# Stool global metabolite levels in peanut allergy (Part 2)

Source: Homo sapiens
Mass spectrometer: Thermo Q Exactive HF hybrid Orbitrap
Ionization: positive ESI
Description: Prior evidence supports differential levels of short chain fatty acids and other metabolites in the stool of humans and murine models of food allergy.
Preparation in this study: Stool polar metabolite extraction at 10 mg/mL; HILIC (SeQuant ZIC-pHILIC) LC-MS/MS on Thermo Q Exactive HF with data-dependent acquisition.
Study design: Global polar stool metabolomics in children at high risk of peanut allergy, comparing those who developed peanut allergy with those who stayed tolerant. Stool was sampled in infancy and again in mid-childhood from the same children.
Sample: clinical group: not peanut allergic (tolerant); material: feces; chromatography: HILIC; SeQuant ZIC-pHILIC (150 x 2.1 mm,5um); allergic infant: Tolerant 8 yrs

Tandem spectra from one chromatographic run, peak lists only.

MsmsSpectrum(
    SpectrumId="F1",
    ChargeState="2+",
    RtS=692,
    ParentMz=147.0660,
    mz_array=[56.0504, 84.0451, 101.0714, 130.0501],
    intensity_array=[6.5, 100.0, 6.5, 90.6]
)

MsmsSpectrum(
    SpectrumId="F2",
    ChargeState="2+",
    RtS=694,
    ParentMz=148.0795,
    mz_array=[56.0503, 84.0451, 102.0555, 130.0501],
    intensity_array=[7.3, 100.0, 30.6, 30.2]
)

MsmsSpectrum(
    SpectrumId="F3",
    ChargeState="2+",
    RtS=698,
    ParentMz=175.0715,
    mz_array=[56.0503, 68.0503, 70.0659, 83.0610, 84.0451, 102.0555, 111.0557, 112.0759, 115.0869, 116.0710, 129.0661, 130.0500, 139.0504, 139.0863, 157.0609, 157.0973, 158.0813, 175.0714],
    intensity_array=[15.3, 6.5, 19.6, 17.2, 43.9, 3.6, 13.3, 2.9, 29.4, 5.0, 23.2, 22.5, 2.8, 2.6, 46.2, 7.0, 12.6, 100.0]
)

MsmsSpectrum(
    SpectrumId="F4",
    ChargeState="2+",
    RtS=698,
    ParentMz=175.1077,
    mz_array=[56.0503, 68.0503, 70.0659, 83.0611, 84.0451, 102.0554, 111.0557, 112.0759, 115.0870, 116.0710, 129.0661, 130.0500, 139.0505, 139.0868, 157.0609, 157.0973, 158.0813, 175.1071],
    intensity_array=[32.7, 12.3, 47.4, 41.9, 95.4, 9.9, 25.9, 6.3, 62.5, 12.7, 48.1, 48.0, 6.9, 6.5, 100.0, 16.8, 23.7, 15.9]
)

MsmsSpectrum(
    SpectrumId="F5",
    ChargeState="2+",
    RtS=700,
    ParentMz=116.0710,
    mz_array=[70.0660, 72.0451, 116.0710],
    intensity_array=[100.0, 6.2, 33.3]
)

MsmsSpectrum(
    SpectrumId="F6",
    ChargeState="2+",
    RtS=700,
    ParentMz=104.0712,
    mz_array=[58.0662, 69.0343, 86.0607, 87.0448, 104.0712],
    intensity_array=[7.3, 27.8, 29.7, 100.0, 10.9]
)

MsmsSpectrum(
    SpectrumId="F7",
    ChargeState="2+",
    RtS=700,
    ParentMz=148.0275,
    mz_array=[56.0504, 84.0452, 102.0555, 130.0502],
    intensity_array=[8.1, 100.0, 31.1, 32.8]
)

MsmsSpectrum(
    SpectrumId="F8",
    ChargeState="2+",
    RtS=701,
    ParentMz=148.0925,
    mz_array=[56.0504, 84.0451, 102.0555, 130.0502],
    intensity_array=[7.1, 100.0, 34.3, 32.9]
)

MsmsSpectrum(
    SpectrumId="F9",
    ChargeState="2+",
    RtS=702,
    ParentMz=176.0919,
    mz_array=[56.0503, 67.0550, 69.0707, 70.0660, 71.0692, 84.0451, 84.0815, 85.0484, 112.0761, 115.0869, 116.0907, 130.0703, 130.0866, 131.0537, 158.0644, 158.0814, 159.0844, 176.0917],
    intensity_array=[17.8, 32.8, 30.0, 32.1, 28.6, 31.4, 23.2, 42.4, 85.3, 20.8, 46.2, 20.9, 97.6, 26.7, 61.6, 100.0, 28.6, 35.9]
)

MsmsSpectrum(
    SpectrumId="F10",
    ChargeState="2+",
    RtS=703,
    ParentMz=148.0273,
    mz_array=[56.0504, 84.0452, 102.0555, 130.0501],
    intensity_array=[8.0, 100.0, 30.9, 33.3]
)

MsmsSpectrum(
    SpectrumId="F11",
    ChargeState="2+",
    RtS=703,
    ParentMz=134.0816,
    mz_array=[56.0504, 60.0452, 68.0504, 69.0343, 70.0660, 71.0501, 72.0453, 76.1016, 79.5698, 80.0504, 86.3600, 86.8395, 90.0557, 98.0608, 99.0446, 107.8748, 116.0711, 134.0814],
    intensity_array=[3.1, 4.7, 24.8, 32.9, 5.7, 4.4, 10.2, 3.1, 3.1, 4.9, 3.8, 3.3, 5.6, 48.5, 4.7, 3.2, 49.2, 100.0]
)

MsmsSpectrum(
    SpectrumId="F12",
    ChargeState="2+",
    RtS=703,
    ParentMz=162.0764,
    mz_array=[56.0504, 68.0503, 70.0660, 80.0503, 98.0607, 116.0709, 126.0553, 144.0659, 162.0762],
    intensity_array=[3.2, 12.9, 3.1, 14.7, 33.9, 56.8, 5.0, 9.2, 100.0]
)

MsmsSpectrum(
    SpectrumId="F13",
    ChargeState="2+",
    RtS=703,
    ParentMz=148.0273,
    mz_array=[56.0504, 84.0452, 102.0555, 130.0502],
    intensity_array=[8.9, 100.0, 30.4, 31.6]
)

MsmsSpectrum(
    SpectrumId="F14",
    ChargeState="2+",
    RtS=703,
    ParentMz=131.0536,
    mz_array=[57.0538, 84.0450, 85.0291, 85.0483, 131.0537],
    intensity_array=[4.2, 29.8, 24.1, 100.0, 28.5]
)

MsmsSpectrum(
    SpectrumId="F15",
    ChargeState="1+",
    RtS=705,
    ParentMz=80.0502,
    mz_array=[53.0395, 80.0502],
    intensity_array=[1.7, 100.0]
)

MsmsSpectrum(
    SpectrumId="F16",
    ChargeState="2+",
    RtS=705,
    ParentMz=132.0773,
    mz_array=[60.0564, 69.0707, 72.0451, 72.0564, 84.0452, 86.0495, 86.0607, 86.0972, 90.0557, 114.0666, 114.0918, 115.0505, 132.0770],
    intensity_array=[7.7, 14.9, 6.4, 31.3, 16.4, 6.6, 5.1, 100.0, 25.0, 13.6, 12.2, 11.2, 68.9]
)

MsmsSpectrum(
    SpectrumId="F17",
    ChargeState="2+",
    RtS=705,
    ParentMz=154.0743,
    mz_array=[60.0575, 89.0555, 107.0659, 113.0002, 136.0639, 154.0743],
    intensity_array=[10.7, 100.0, 34.8, 8.4, 39.3, 16.3]
)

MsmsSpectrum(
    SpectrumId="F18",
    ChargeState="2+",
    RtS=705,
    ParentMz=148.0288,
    mz_array=[56.0504, 84.0451, 102.0555, 130.0502],
    intensity_array=[7.0, 100.0, 32.7, 34.4]
)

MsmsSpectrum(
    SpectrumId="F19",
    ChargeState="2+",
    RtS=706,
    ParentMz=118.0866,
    mz_array=[55.0552, 56.0504, 59.0500, 72.0816, 83.0499, 100.0763, 101.0603, 118.0865],
    intensity_array=[49.9, 35.2, 13.0, 15.6, 17.9, 31.6, 100.0, 13.9]
)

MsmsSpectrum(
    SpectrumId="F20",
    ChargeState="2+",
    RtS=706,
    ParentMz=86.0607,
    mz_array=[68.0502, 69.0344, 86.0608],
    intensity_array=[4.5, 100.0, 47.8]
)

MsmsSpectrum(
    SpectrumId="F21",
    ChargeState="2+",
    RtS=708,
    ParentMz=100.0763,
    mz_array=[56.0504, 57.0344, 72.0816, 82.0659, 100.0763],
    intensity_array=[100.0, 5.9, 14.7, 5.5, 67.0]
)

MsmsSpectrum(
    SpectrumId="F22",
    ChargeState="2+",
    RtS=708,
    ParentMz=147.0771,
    mz_array=[56.0504, 84.0451, 130.0501, 147.0768],
    intensity_array=[6.1, 100.0, 79.6, 10.9]
)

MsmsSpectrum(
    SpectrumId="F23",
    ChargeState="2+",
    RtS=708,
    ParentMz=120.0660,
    mz_array=[56.0504, 74.0608, 102.0556, 103.0646, 120.0657],
    intensity_array=[52.7, 100.0, 43.6, 12.0, 27.6]
)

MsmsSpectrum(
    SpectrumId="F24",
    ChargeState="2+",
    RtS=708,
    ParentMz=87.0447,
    mz_array=[66.9765, 69.0345, 70.0378, 72.6500, 72.6539, 75.6729, 75.8217, 77.9453, 79.0563, 79.0972, 79.1098, 79.1522, 79.1784, 82.6626, 82.7415, 87.0448, 90.5322, 96.2289],
    intensity_array=[0.8, 1.0, 9.8, 0.8, 1.0, 1.0, 1.0, 0.8, 0.9, 0.8, 1.1, 0.8, 0.9, 1.0, 0.8, 100.0, 0.8, 1.1]
)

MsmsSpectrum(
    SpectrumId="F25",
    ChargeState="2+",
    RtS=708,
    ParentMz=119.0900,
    mz_array=[55.0552, 56.0504, 56.0585, 57.0537, 59.0500, 60.0534, 73.0848, 84.0533, 101.0602, 101.0797, 102.0636, 119.0904],
    intensity_array=[16.7, 16.7, 44.2, 27.0, 7.4, 7.8, 8.0, 18.7, 8.4, 32.1, 100.0, 15.0]
)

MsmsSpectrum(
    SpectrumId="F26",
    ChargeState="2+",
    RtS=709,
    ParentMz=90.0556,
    mz_array=[61.0295, 66.1306, 70.6978, 72.0452, 72.0814, 73.0292, 73.0848, 79.8941, 79.9292, 83.4543, 83.7811, 86.3642, 90.0557, 91.8054, 96.2296, 100.4437, 106.1612, 107.8796],
    intensity_array=[4.3, 2.4, 2.3, 55.3, 16.7, 4.7, 3.2, 3.0, 2.9, 2.7, 2.5, 3.4, 100.0, 2.6, 4.3, 2.5, 2.6, 3.9]
)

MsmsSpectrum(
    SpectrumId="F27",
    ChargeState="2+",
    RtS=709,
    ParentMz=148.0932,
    mz_array=[56.0504, 84.0451, 102.0555, 130.0501],
    intensity_array=[7.0, 100.0, 37.7, 37.1]
)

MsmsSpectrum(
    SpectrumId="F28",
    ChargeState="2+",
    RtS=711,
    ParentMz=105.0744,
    mz_array=[70.0377, 87.0447, 87.0640, 88.0481, 105.0744],
    intensity_array=[29.6, 8.2, 25.2, 100.0, 8.1]
)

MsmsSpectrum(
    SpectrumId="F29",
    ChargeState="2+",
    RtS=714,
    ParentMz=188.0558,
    mz_array=[68.0503, 84.0450, 114.0554, 142.0500, 170.0445, 188.0556],
    intensity_array=[29.2, 22.7, 33.8, 100.0, 7.4, 4.3]
)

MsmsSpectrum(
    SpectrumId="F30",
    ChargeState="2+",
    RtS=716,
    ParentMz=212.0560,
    mz_array=[58.0661, 59.0500, 68.0503, 70.0660, 72.0816, 73.0292, 88.0764, 90.0920, 96.0450, 122.0603, 123.0113, 166.0501, 168.0670, 194.0453, 212.0571],
    intensity_array=[16.3, 3.8, 2.3, 3.0, 13.5, 2.4, 7.6, 8.6, 28.0, 3.8, 11.1, 6.3, 5.1, 2.0, 100.0]
)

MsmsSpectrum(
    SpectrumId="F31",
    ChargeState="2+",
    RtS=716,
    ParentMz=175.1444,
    mz_array=[56.0504, 70.0659, 83.0610, 84.0452, 84.0815, 88.0398, 111.0557, 115.0870, 116.0712, 129.0662, 130.0501, 134.0451, 140.1071, 157.0610, 157.0974, 157.1339, 158.0813, 175.1442],
    intensity_array=[11.1, 28.8, 7.3, 19.9, 100.0, 4.7, 6.0, 43.2, 8.3, 9.5, 9.7, 4.8, 39.4, 22.1, 10.2, 11.1, 21.1, 43.4]
)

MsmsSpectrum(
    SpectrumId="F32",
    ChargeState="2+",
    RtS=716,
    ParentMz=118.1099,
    mz_array=[55.0551, 56.0504, 59.0501, 72.0816, 82.0659, 83.0498, 100.0763, 101.0603],
    intensity_array=[55.6, 39.6, 12.7, 5.8, 4.1, 17.2, 35.8, 100.0]
)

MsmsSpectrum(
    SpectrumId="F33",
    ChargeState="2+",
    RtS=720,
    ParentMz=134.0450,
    mz_array=[70.0295, 74.0245, 88.0400, 98.0606, 116.0346, 116.0709, 134.0449],
    intensity_array=[4.3, 100.0, 65.3, 4.4, 10.4, 5.2, 7.2]
)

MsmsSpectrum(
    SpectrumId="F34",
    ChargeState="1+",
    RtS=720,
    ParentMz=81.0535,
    mz_array=[54.0428, 81.0535],
    intensity_array=[1.9, 100.0]
)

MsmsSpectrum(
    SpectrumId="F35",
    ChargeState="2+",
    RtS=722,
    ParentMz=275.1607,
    mz_array=[55.0551, 56.0504, 83.0500, 84.0815, 101.0604, 111.0445, 112.0763, 129.1025, 130.0865, 147.1131, 212.1281, 239.1390, 275.1602],
    intensity_array=[9.6, 2.4, 6.3, 57.4, 3.4, 3.2, 2.4, 20.5, 13.7, 12.4, 2.5, 22.8, 100.0]
)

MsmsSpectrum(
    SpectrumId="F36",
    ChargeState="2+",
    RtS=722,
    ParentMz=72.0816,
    mz_array=[55.0551, 57.0582, 72.0816, 82.6020],
    intensity_array=[3.1, 1.2, 100.0, 0.5]
)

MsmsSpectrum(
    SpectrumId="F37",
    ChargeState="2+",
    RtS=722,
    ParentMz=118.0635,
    mz_array=[55.0551, 56.0504, 59.0500, 72.0815, 83.0499, 100.0762, 101.0602],
    intensity_array=[59.6, 43.5, 15.0, 7.9, 19.2, 35.4, 100.0]
)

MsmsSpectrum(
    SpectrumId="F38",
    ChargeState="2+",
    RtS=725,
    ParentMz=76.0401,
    mz_array=[70.5331, 70.6883, 73.1874, 73.3901, 73.5003, 73.5059, 73.5111, 76.0401, 79.9638, 80.0299, 80.0375, 80.2836, 83.6379, 86.3553, 87.4721, 91.5336, 91.5919, 91.6011],
    intensity_array=[2.4, 1.9, 2.4, 2.7, 1.8, 2.3, 1.9, 100.0, 2.0, 2.2, 2.1, 2.3, 2.4, 2.5, 2.2, 2.5, 2.1, 2.5]
)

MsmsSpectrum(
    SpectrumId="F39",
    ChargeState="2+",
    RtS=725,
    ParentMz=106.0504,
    mz_array=[60.0453, 88.0400, 106.0503],
    intensity_array=[100.0, 15.3, 6.1]
)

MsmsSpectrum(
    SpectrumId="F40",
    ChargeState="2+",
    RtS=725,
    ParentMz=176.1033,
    mz_array=[70.0659, 84.0451, 84.0815, 85.0848, 101.0239, 112.0397, 113.0714, 114.0555, 115.0870, 116.0708, 141.1105, 158.0449, 159.0765, 176.1042],
    intensity_array=[61.0, 4.7, 8.7, 12.0, 5.2, 9.3, 27.6, 4.8, 10.9, 5.9, 8.3, 5.9, 100.0, 8.3]
)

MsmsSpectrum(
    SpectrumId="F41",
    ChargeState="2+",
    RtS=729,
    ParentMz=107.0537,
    mz_array=[60.0453, 61.0424, 61.0486, 89.0433, 96.2226, 107.0538],
    intensity_array=[51.4, 14.7, 100.0, 19.7, 5.0, 10.9]
)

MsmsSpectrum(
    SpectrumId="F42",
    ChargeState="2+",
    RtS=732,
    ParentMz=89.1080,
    mz_array=[72.0816],
    intensity_array=[100.0]
)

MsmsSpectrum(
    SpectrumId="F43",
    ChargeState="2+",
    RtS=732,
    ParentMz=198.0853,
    mz_array=[76.5731, 77.9432, 107.8802, 138.0527, 153.0636, 154.0148, 155.0793, 180.0743, 181.0585, 198.0852],
    intensity_array=[1.3, 1.1, 1.2, 26.5, 24.9, 1.5, 11.7, 1.6, 25.3, 100.0]
)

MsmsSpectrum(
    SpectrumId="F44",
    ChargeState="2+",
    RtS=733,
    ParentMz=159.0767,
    mz_array=[70.0660, 113.0715, 114.0554, 115.0870, 159.0767],
    intensity_array=[100.0, 65.6, 14.0, 8.8, 32.9]
)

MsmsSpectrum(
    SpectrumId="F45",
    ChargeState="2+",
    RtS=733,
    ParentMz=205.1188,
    mz_array=[55.0552, 56.0503, 70.0659, 76.0400, 82.0659, 84.0452, 100.0764, 128.0709, 130.0500, 141.1022, 142.0499, 145.0973, 169.0974, 170.0816, 187.1079, 188.0553, 205.1183],
    intensity_array=[11.9, 13.4, 4.2, 7.2, 55.6, 17.9, 24.0, 100.0, 13.9, 10.3, 7.3, 63.5, 11.2, 32.6, 73.4, 4.5, 32.4]
)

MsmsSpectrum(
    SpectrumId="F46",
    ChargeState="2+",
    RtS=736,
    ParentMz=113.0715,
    mz_array=[70.0660, 86.0607, 113.0714],
    intensity_array=[100.0, 4.6, 21.5]
)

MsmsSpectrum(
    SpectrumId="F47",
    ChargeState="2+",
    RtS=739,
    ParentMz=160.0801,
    mz_array=[70.0659, 71.0693, 72.0817, 96.0816, 113.0714, 114.0750, 115.0589, 116.0907, 117.0745, 124.0764, 142.0864, 160.0801],
    intensity_array=[58.6, 100.0, 4.6, 6.7, 16.5, 80.6, 17.2, 9.6, 5.0, 4.3, 8.8, 44.0]
)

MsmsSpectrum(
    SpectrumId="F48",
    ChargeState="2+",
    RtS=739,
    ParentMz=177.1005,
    mz_array=[70.0660, 71.0693, 113.0714, 114.0751, 116.0908, 117.0745, 159.0765, 160.0803],
    intensity_array=[30.2, 42.0, 7.1, 21.0, 7.4, 4.6, 6.1, 100.0]
)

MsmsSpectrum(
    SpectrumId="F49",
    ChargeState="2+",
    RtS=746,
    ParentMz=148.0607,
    mz_array=[56.0505, 84.0451, 88.0400, 102.0555, 105.0665, 130.0500, 148.0606],
    intensity_array=[6.7, 100.0, 4.8, 33.9, 6.8, 33.7, 12.0]
)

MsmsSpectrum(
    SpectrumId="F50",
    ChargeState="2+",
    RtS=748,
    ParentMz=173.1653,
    mz_array=[69.0707, 71.0499, 72.0815, 86.0971, 100.0759, 103.1235, 156.1384, 173.1650],
    intensity_array=[5.9, 5.2, 3.9, 80.5, 3.5, 5.9, 48.0, 100.0]
)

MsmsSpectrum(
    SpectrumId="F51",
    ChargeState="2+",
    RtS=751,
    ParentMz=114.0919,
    mz_array=[68.0505, 69.0707, 70.0658, 70.9338, 72.0816, 73.9225, 77.0922, 79.0550, 80.4113, 80.4834, 80.4895, 80.5394, 84.1035, 86.3568, 96.0814, 97.0653, 114.0918, 121.7789],
    intensity_array=[2.9, 6.9, 2.8, 0.9, 0.9, 1.0, 0.9, 7.3, 0.9, 1.1, 1.0, 1.1, 1.0, 0.9, 5.0, 1.6, 100.0, 0.9]
)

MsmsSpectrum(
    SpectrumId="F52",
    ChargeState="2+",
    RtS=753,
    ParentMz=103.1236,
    mz_array=[69.0708, 86.0971],
    intensity_array=[7.6, 100.0]
)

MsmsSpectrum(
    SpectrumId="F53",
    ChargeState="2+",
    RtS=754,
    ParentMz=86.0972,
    mz_array=[58.9377, 69.0344, 69.0708, 70.6975, 73.7187, 75.3936, 79.2754, 79.2814, 79.3078, 79.3417, 79.3696, 79.4519, 79.4754, 83.0510, 83.0768, 86.0971, 104.8221, 104.9378],
    intensity_array=[0.9, 3.9, 8.9, 1.1, 1.0, 0.8, 0.9, 0.8, 0.8, 0.8, 0.8, 0.8, 0.9, 1.0, 1.0, 100.0, 0.9, 0.9]
)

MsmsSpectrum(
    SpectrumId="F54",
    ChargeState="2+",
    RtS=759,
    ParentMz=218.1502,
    mz_array=[84.0815, 129.1026, 130.0867, 147.1129, 200.1397, 201.1234, 218.1505],
    intensity_array=[100.0, 30.0, 4.8, 19.4, 5.5, 22.8, 50.6]
)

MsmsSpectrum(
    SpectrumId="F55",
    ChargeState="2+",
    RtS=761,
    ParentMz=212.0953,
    mz_array=[58.0660, 59.0501, 72.0816, 88.0764, 90.0919, 123.0112, 168.0687, 212.0953],
    intensity_array=[5.3, 1.1, 4.0, 1.9, 3.0, 2.5, 1.1, 100.0]
)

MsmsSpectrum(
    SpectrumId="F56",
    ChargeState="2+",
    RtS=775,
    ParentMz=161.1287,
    mz_array=[56.0504, 84.0815, 126.0916, 143.1180, 161.1285],
    intensity_array=[4.5, 100.0, 52.6, 9.4, 38.7]
)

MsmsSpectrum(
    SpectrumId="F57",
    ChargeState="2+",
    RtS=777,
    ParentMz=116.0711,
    mz_array=[70.0660, 116.0711],
    intensity_array=[100.0, 28.2]
)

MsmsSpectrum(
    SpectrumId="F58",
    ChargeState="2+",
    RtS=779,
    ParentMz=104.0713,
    mz_array=[58.0662, 69.0344, 73.7605, 73.8183, 73.8320, 73.8379, 77.0170, 80.3935, 83.8253, 86.0609, 87.0447, 87.1005, 87.7775, 87.8529, 91.8496, 96.2274, 104.0714, 107.8800],
    intensity_array=[58.3, 22.0, 18.0, 16.0, 19.7, 18.4, 18.1, 19.7, 14.7, 79.0, 100.0, 75.3, 17.1, 16.0, 15.0, 14.7, 77.6, 15.1]
)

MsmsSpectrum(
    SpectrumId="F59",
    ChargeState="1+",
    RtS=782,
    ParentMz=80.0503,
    mz_array=[53.0395, 80.0503],
    intensity_array=[1.8, 100.0]
)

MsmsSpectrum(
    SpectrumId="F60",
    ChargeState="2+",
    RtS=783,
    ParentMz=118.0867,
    mz_array=[55.0551, 56.0504, 59.0501, 72.0816, 83.0499, 100.0762, 101.0602, 118.0866],
    intensity_array=[31.8, 9.1, 4.1, 100.0, 4.1, 13.6, 23.3, 23.1]
)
